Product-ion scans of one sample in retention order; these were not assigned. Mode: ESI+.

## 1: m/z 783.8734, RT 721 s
90.9768 6
146.9833 10
184.0715 10
216.9242 14
218.9204 6
226.9534 11
337.1066 8
409.7729 7
706.1428 33
706.4828 67
706.8174 36
707.1519 15
707.4830 10
725.4930 11
725.8241 8
781.1827 8
782.1936 7
783.8723 1000

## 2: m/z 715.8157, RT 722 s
117.0912 21
216.9231 56
226.9527 46
380.2476 20
387.2350 28
408.2689 23
408.7696 23
437.2825 41
466.3041 20
495.3320 23
700.1470 51
700.4828 65
700.8106 23
701.1515 26
711.8113 23
712.1487 54
712.4700 29
715.8140 1000

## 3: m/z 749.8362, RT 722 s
216.9236 76
226.9530 55
337.1094 38
365.1349 41
445.2758 33
706.1484 595
706.4843 604
706.8172 571
707.1478 214
707.4878 63
707.8229 43
724.8248 116
725.1599 91
725.4960 107
725.8259 134
726.1563 54
726.4987 59
749.8371 1000

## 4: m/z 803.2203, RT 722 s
99.0794 27
158.9662 66
216.9233 88
226.9505 68
265.9625 37
337.1117 31
706.1495 247
706.4850 320
706.8182 135
707.1508 68
749.8372 33
750.1730 27
783.5351 218
783.8646 276
784.2043 128
784.5420 67
800.5378 26
803.2182 1000

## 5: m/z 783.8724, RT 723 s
117.0910 8
184.0735 49
216.9223 33
525.8554 15
577.5203 11
599.4965 9
706.1488 53
706.4839 76
706.8203 41
707.1591 14
707.4833 7
724.4911 7
724.8254 7
725.1579 10
725.4957 15
781.1880 8
782.1862 8
783.8708 1000

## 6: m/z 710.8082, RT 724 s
706.4827 48
706.8177 193
707.1516 1000
707.4864 648
707.8203 251
708.1542 87
708.4896 28

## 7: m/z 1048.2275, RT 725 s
216.9247 40
226.9511 37
1048.2308 1000

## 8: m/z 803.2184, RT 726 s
90.9765 34
158.9641 50
200.9556 35
206.8925 38
216.9234 97
226.9523 72
625.5043 29
706.1597 76
706.4886 46
706.8081 54
749.8463 39
783.5349 153
783.8748 78
784.2072 106
784.8743 28
803.2212 1000

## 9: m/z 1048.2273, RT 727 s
158.9647 38
216.9269 17
226.9502 114
430.9153 22
444.8722 13
1048.2288 1000

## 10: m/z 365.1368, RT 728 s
90.9771 1000
91.9791 58
158.9650 715
185.8906 32
226.9539 215
365.1359 192

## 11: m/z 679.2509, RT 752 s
243.0949 29
337.1045 547
338.1076 134
365.1376 1000
366.1404 209

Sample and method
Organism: Homo sapiens
Acquired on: maXis
Material: rectal swab
Treatment: after probiotic supplement
Clinical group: pregnant
Method: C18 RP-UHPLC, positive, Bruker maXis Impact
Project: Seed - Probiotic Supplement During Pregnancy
